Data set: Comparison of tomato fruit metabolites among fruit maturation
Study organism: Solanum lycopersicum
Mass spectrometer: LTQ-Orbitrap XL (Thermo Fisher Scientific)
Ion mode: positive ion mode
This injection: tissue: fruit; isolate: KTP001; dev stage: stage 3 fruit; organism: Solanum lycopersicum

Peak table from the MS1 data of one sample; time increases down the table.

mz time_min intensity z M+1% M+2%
418.222 35.62 8.4e4 1 28 -
369.170 35.62 6.0e4 - - -
267.123 35.62 5.7e4 - - -
430.222 35.62 3.7e4 1 34 -
425.136 35.62 3.5e4 - - -
578.283 35.71 4.3e4 - - -
199.205 35.74 7.0e4 - - -
578.100 35.77 3.5e4 - - -
235.176 35.80 5.2e4 - - -
327.029 35.86 3.8e4 - - -
578.028 35.96 3.5e4 - - -
235.185 36.05 5.2e4 - - -
199.207 36.08 6.9e4 - - -
235.174 36.08 4.0e4 - - -
578.303 36.08 3.5e4 - - -
578.095 36.14 3.6e4 - - -
578.132 36.14 3.5e4 - - -
255.195 36.17 3.5e4 - - -
327.035 36.21 5.6e4 - - -
578.181 36.21 3.7e4 - - -
387.180 36.27 6.6e4 1 24 -
578.153 36.27 3.5e4 - - -
199.202 36.30 5.0e4 - - -
327.042 36.30 3.8e4 - - -
110.060 36.42 5.7e4 - - -
327.009 36.42 5.5e4 - - -
327.018 36.45 5.3e4 - - -
137.096 36.45 5.2e4 - - -
288.253 36.45 4.4e4 - - -
235.175 36.70 5.6e4 - - -
327.019 36.89 5.8e4 - - -
578.050 36.92 3.6e4 - - -
199.204 36.98 6.6e4 - - -
235.186 37.04 5.2e4 - - -
199.200 37.13 7.6e4 - - -
327.037 37.13 6.2e4 - - -
578.542 37.13 4.7e4 - - -
578.441 37.13 3.4e4 - - -
327.024 37.26 4.8e4 - - -
583.255 37.26 4.0e4 - - -
294.243 37.26 3.7e4 - - -
818.413 37.32 3.4e4 - - -
235.175 37.39 4.9e4 - - -
235.176 37.42 4.8e4 - - -
578.037 37.42 4.3e4 - - -
578.054 37.42 3.8e4 - - -
327.037 37.45 6.4e4 - - -
578.104 37.45 3.8e4 - - -
213.112 37.45 3.7e4 - - -
578.067 37.45 3.6e4 - - -
199.201 37.48 6.3e4 - - -
235.185 37.51 6.7e4 - - -
327.046 37.57 4.9e4 - - -
578.018 37.67 3.5e4 3 89 -
327.053 37.73 5.2e4 - - -
235.177 37.76 4.9e4 - - -
578.133 37.79 4.8e4 - - -
578.202 37.82 3.7e4 - - -
123.080 37.85 1.3e5 - - -
199.202 37.85 6.6e4 - - -
327.065 37.98 3.8e4 - - -
578.241 38.04 4.4e4 - - -
257.138 38.10 3.6e4 - - -
327.026 38.16 5.0e4 - - -
578.326 38.29 3.5e4 - - -
578.187 38.29 3.4e4 - - -
195.088 38.35 2.6e5 - - -
323.306 38.35 6.2e4 - - -
235.175 38.41 4.2e4 - - -
578.680 38.44 3.9e4 - - -
199.201 38.72 5.9e4 - - -
327.043 38.72 5.8e4 - - -
578.359 38.94 4.1e4 - - -
578.395 39.00 4.0e4 - - -
578.508 39.03 3.5e4 - - -
235.184 39.06 9.7e4 - - -
199.198 39.06 7.7e4 - - -
158.003 39.09 2.7e5 - - -
327.046 39.09 7.5e4 - - -
578.335 39.09 4.8e4 - - -
199.195 39.19 6.9e4 - - -
235.174 39.22 3.8e4 - - -
235.176 39.25 7.5e4 - - -
578.181 39.31 4.0e4 - - -
199.196 39.37 7.4e4 - - -
327.040 39.44 4.1e4 - - -
235.184 39.47 7.3e4 - - -
227.201 39.50 6.0e4 - - -
578.312 39.62 4.1e4 - - -
578.265 39.66 4.6e4 - - -
199.190 39.72 3.4e4 - - -
235.187 39.78 4.2e4 - - -
578.621 39.78 3.9e4 - - -
578.458 39.81 3.4e4 - - -
199.180 39.91 7.3e4 - - -
578.449 39.91 3.9e4 - - -
213.149 39.94 9.5e4 1 16 -
181.122 39.94 6.3e4 - - -
268.227 39.94 3.9e4 - - -
199.192 39.97 6.1e4 - - -
327.039 39.97 4.9e4 - - -
327.044 40.00 5.8e4 - - -
235.175 40.03 6.1e4 - - -
215.128 40.16 4.0e4 - - -
327.021 40.16 3.6e4 - - -
199.186 40.19 6.6e4 - - -
110.020 40.19 4.4e4 - - -
578.426 40.19 4.3e4 - - -
578.478 40.19 3.5e4 - - -
416.215 40.31 6.6e4 - - -
199.180 40.31 6.3e4 - - -
235.185 40.33 9.5e4 - - -
199.189 40.33 6.3e4 - - -
108.044 40.33 3.7e4 - - -
578.552 40.33 3.6e4 - - -
460.269 40.36 2.2e5 1 37 -
432.238 40.36 1.2e5 1 26 -
415.211 40.39 2.2e5 - - -
327.025 40.42 6.4e4 - - -
578.504 40.42 4.8e4 - - -
578.487 40.42 4.6e4 - - -
578.321 40.42 4.5e4 - - -
190.063 40.42 3.9e4 - - -
190.067 40.42 3.7e4 - - -
190.048 40.42 3.7e4 - - -
190.056 40.42 3.7e4 - - -
190.061 40.42 3.5e4 - - -
235.187 40.48 5.0e4 - - -
199.182 40.51 8.6e4 - - -
327.031 40.51 7.0e4 - - -
190.054 40.51 3.9e4 - - -
190.070 40.51 3.5e4 - - -
578.264 40.60 4.1e4 - - -
578.351 40.60 3.7e4 - - -
199.185 40.63 7.0e4 - - -
268.227 40.63 5.3e4 1 24 -
327.041 40.63 4.6e4 - - -
131.053 40.69 3.9e4 - - -
327.036 40.72 5.3e4 - - -
199.181 40.78 7.8e4 - - -
327.047 40.81 6.7e4 - - -
578.404 40.90 3.5e4 - - -
327.033 40.93 4.9e4 - - -
578.444 40.93 4.2e4 - - -
256.227 40.93 4.2e4 - - -
327.038 41.09 4.6e4 - - -
578.365 41.12 3.6e4 - - -
171.149 41.18 3.0e5 - - -
327.048 41.30 5.0e4 - - -
327.042 41.33 5.4e4 - - -
578.298 41.33 3.6e4 - - -
578.124 41.43 4.3e4 - - -
578.357 41.49 3.7e4 - - -
578.325 41.55 3.8e4 - - -
199.181 41.61 1.3e5 - - -
139.075 41.61 4.2e4 - - -
578.374 41.61 3.9e4 - - -
327.044 41.68 5.1e4 - - -
578.434 41.74 3.5e4 - - -
199.177 41.80 6.3e4 - - -
327.056 41.90 3.5e4 - - -
235.185 41.93 1.1e5 - - -
378.044 41.93 3.4e4 - - -
158.003 42.05 2.9e5 - - -
578.332 42.05 6.2e4 - - -
110.060 42.05 5.5e4 - - -
327.031 42.05 3.9e4 - - -
327.040 42.15 5.4e4 - - -
235.177 42.21 9.0e4 - - -
199.180 42.27 7.4e4 - - -
327.050 42.39 4.7e4 - - -
577.994 42.39 4.3e4 3 61 -
327.055 42.49 3.7e4 - - -
616.177 42.55 1.1e5 1 40 -
518.324 42.55 3.5e4 - - -
327.043 42.74 5.4e4 - - -
578.225 42.77 3.5e4 - - -
278.248 42.80 4.8e4 - - -
578.414 42.86 4.4e4 - - -
578.378 42.86 4.0e4 - - -
199.173 42.92 6.9e4 - - -
578.114 42.95 3.7e4 - - -
235.177 43.02 4.4e4 - - -
327.054 43.08 5.1e4 - - -
199.172 43.20 6.9e4 - - -
327.042 43.20 6.8e4 - - -
201.112 43.20 3.4e4 - - -
302.305 43.27 1.8e5 1 20 -
235.185 43.27 9.1e4 - - -
278.248 43.27 4.2e4 - - -
578.107 43.30 4.1e4 - - -
327.033 43.30 3.8e4 - - -
578.044 43.52 3.5e4 - - -
327.064 43.58 3.5e4 - - -
378.044 43.61 4.0e4 - - -
199.172 43.64 6.1e4 - - -
143.034 43.64 4.8e4 - - -
578.203 43.64 3.6e4 - - -
577.936 43.73 3.6e4 - - -
327.047 43.86 5.2e4 - - -
578.013 43.92 3.5e4 - - -
199.171 43.95 4.9e4 - - -
327.043 43.98 5.7e4 - - -
235.175 43.98 5.1e4 - - -
578.168 44.11 4.0e4 - - -
199.163 44.14 5.4e4 - - -
235.185 44.23 8.6e4 - - -
235.176 44.23 4.3e4 - - -
478.293 44.26 8.6e4 1 25 -
818.412 44.30 3.9e4 1 35 -
200.201 44.30 3.6e4 - - -
327.061 44.33 5.2e4 - - -
578.137 44.33 3.8e4 - - -
280.263 44.36 9.2e4 1 19 -
578.196 44.45 3.4e4 - - -
199.169 44.48 5.5e4 - - -
540.612 44.54 3.5e4 - - -
327.050 44.61 5.3e4 - - -
327.055 44.77 5.0e4 - - -
578.374 44.77 3.6e4 - - -
578.454 44.80 3.8e4 - - -
327.042 44.86 3.8e4 - - -
235.188 44.98 4.3e4 - - -
327.056 45.05 4.6e4 - - -
478.293 45.11 7.1e4 - - -
235.176 45.30 1.0e5 - - -
199.165 45.30 6.5e4 - - -
327.045 45.30 6.1e4 - - -
327.050 45.33 5.6e4 - - -
578.357 45.33 3.8e4 - - -
309.988 45.36 3.4e4 - - -
199.162 45.39 6.0e4 - - -
520.340 45.42 1.4e5 1 34 -
199.180 45.55 5.1e4 - - -
578.346 45.55 3.9e4 - - -
199.159 45.61 6.4e4 - - -
578.205 45.61 3.9e4 - - -
327.066 45.61 3.6e4 - - -
327.060 45.67 5.6e4 - - -
578.143 45.67 4.3e4 - - -
578.117 45.67 4.1e4 - - -
578.236 45.67 3.4e4 - - -
199.163 45.74 6.6e4 - - -
327.052 45.74 4.2e4 - - -
378.045 45.74 3.9e4 - - -
235.185 45.86 9.4e4 - - -
235.176 45.86 6.0e4 - - -
280.263 45.92 2.3e5 1 18 -
199.180 45.92 5.6e4 - - -
578.397 45.95 3.9e4 - - -
578.223 45.98 3.5e4 - - -
327.039 46.11 5.9e4 - - -
236.092 46.11 3.8e4 - - -
578.418 46.11 3.4e4 - - -
199.156 46.17 7.5e4 - - -
327.044 46.17 5.6e4 - - -
350.305 46.20 3.9e4 - - -
520.340 46.26 1.5e5 1 29 -
199.153 46.29 6.3e4 - - -
433.258 46.39 6.2e4 1 31 -
327.037 46.42 4.3e4 - - -
297.242 46.51 3.9e4 - - -
199.149 46.55 6.3e4 - - -
280.263 46.61 5.7e4 - - -
327.032 46.70 6.3e4 - - -
236.178 46.73 4.5e4 - - -
327.050 46.77 4.8e4 - - -
199.154 46.83 6.6e4 - - -
327.055 46.83 5.9e4 - - -
267.159 46.83 3.8e4 - - -
578.094 46.86 3.9e4 - - -
577.951 46.92 3.5e4 - - -
454.293 46.95 7.4e4 1 33 -
578.078 46.95 3.7e4 - - -
327.046 46.98 5.7e4 - - -
578.063 46.98 3.7e4 - - -
226.217 47.04 1.2e5 - - -
578.003 47.08 3.9e4 - - -
327.045 47.26 5.3e4 - - -
132.004 47.30 7.5e4 - - -
199.150 47.30 6.9e4 - - -
578.122 47.30 3.9e4 - - -
327.039 47.33 5.7e4 - - -
235.174 47.33 4.6e4 - - -
199.148 47.39 6.7e4 - - -
578.222 47.39 3.6e4 - - -
235.184 47.52 1.1e5 - - -
578.124 47.58 3.8e4 - - -
199.151 47.61 6.8e4 - - -
235.175 47.73 4.6e4 - - -
578.369 47.85 4.3e4 - - -
578.484 47.88 4.2e4 - - -
235.189 47.88 3.9e4 - - -
199.149 47.91 6.6e4 - - -
327.054 47.91 5.5e4 - - -
235.186 47.91 5.3e4 - - -
578.385 47.91 4.6e4 - - -
130.008 47.94 4.8e4 - - -
327.050 48.04 5.0e4 - - -
341.316 48.04 5.0e4 - - -
199.181 48.07 6.4e4 - - -
145.050 48.10 1.9e5 - - -
327.064 48.13 3.7e4 - - -
578.320 48.13 3.6e4 - - -
199.144 48.22 7.0e4 - - -
327.058 48.22 5.5e4 - - -
138.091 48.22 4.4e4 - - -
496.340 48.32 1.8e5 1 27 -
327.035 48.32 5.5e4 - - -
235.175 48.32 5.4e4 - - -
578.286 48.32 4.9e4 - - -
199.147 48.35 6.0e4 - - -
578.005 48.44 3.7e4 - - -
235.176 48.53 5.5e4 - - -
327.062 48.63 5.5e4 - - -
327.056 48.69 6.6e4 - - -
296.258 48.72 2.0e5 1 21 -
327.065 48.78 4.0e4 - - -
327.047 48.94 3.9e4 - - -
199.141 49.00 5.8e4 - - -
327.042 49.00 4.2e4 - - -
578.077 49.07 3.8e4 - - -
199.144 49.16 7.7e4 - - -
327.060 49.16 7.3e4 - - -
157.086 49.22 5.8e4 - - -
199.146 49.25 6.0e4 - - -
235.175 49.28 5.5e4 - - -
578.219 49.31 5.1e4 - - -
327.066 49.31 5.0e4 - - -
235.176 49.31 4.5e4 - - -
256.082 49.31 3.5e4 - - -
199.146 49.38 6.4e4 - - -
327.050 49.41 5.3e4 - - -
578.023 49.44 3.8e4 - - -
577.992 49.44 3.6e4 - - -
199.145 49.47 6.4e4 - - -
578.011 49.47 3.5e4 - - -
235.188 49.50 3.6e4 - - -
577.940 49.57 4.0e4 - - -
577.868 49.57 3.4e4 - - -
577.964 49.60 3.6e4 - - -
235.175 49.69 4.9e4 - - -
126.055 49.79 7.3e4 - - -
132.102 49.79 4.7e4 - - -
199.147 49.82 7.0e4 - - -
235.174 49.85 5.4e4 - - -
269.247 50.01 5.4e4 1 17 -
577.840 50.01 3.8e4 - - -
282.021 50.04 6.9e4 - - -
578.151 50.07 4.7e4 - - -
578.239 50.07 4.3e4 - - -
818.412 50.10 3.9e4 1 50 -
218.081 50.13 3.6e4 - - -
577.889 50.19 3.6e4 - - -
327.033 50.25 6.7e4 - - -
284.018 50.29 7.0e4 - - -
235.175 50.44 6.4e4 - - -
199.145 50.51 6.7e4 - - -
298.274 50.54 1.2e5 1 22 -
280.263 50.54 6.6e4 1 25 -
235.175 50.60 5.4e4 - - -
199.148 50.66 5.9e4 - - -
199.150 50.76 6.8e4 - - -
327.036 50.76 4.7e4 - - -
374.363 50.79 5.1e4 1 17 -
578.088 50.82 4.2e4 - - -
578.268 50.88 3.6e4 - - -
235.175 50.91 6.3e4 - - -
235.185 50.91 6.2e4 1 20 -
578.036 50.94 3.5e4 - - -
149.023 50.98 5.9e4 - - -
199.152 50.98 5.3e4 - - -
327.011 50.98 3.6e4 - - -
205.086 51.01 4.8e4 - - -
280.263 51.04 8.4e4 1 17 -
279.159 51.04 6.6e4 - - -
327.017 51.07 4.2e4 - - -
372.347 51.10 4.0e4 - - -
235.189 51.20 3.7e4 - - -
389.112 51.23 9.0e4 1 28 13
297.082 51.26 4.8e4 - - -
199.150 51.32 6.2e4 - - -
577.960 51.32 3.5e4 - - -
578.041 51.38 3.8e4 - - -
327.029 51.41 3.6e4 - - -
577.936 51.48 3.8e4 - - -
378.045 51.54 3.6e4 - - -
540.613 51.63 5.2e4 - - -
577.942 51.66 4.1e4 - - -
578.073 51.73 3.4e4 - - -
199.147 51.76 6.0e4 - - -
327.056 51.79 4.9e4 - - -
578.041 51.82 4.6e4 - - -
235.170 51.82 3.6e4 - - -
199.142 51.95 3.4e4 - - -
110.060 52.04 4.4e4 - - -
199.144 52.07 6.0e4 - - -
327.050 52.07 4.9e4 - - -
236.178 52.10 4.3e4 - - -
235.174 52.16 5.1e4 - - -
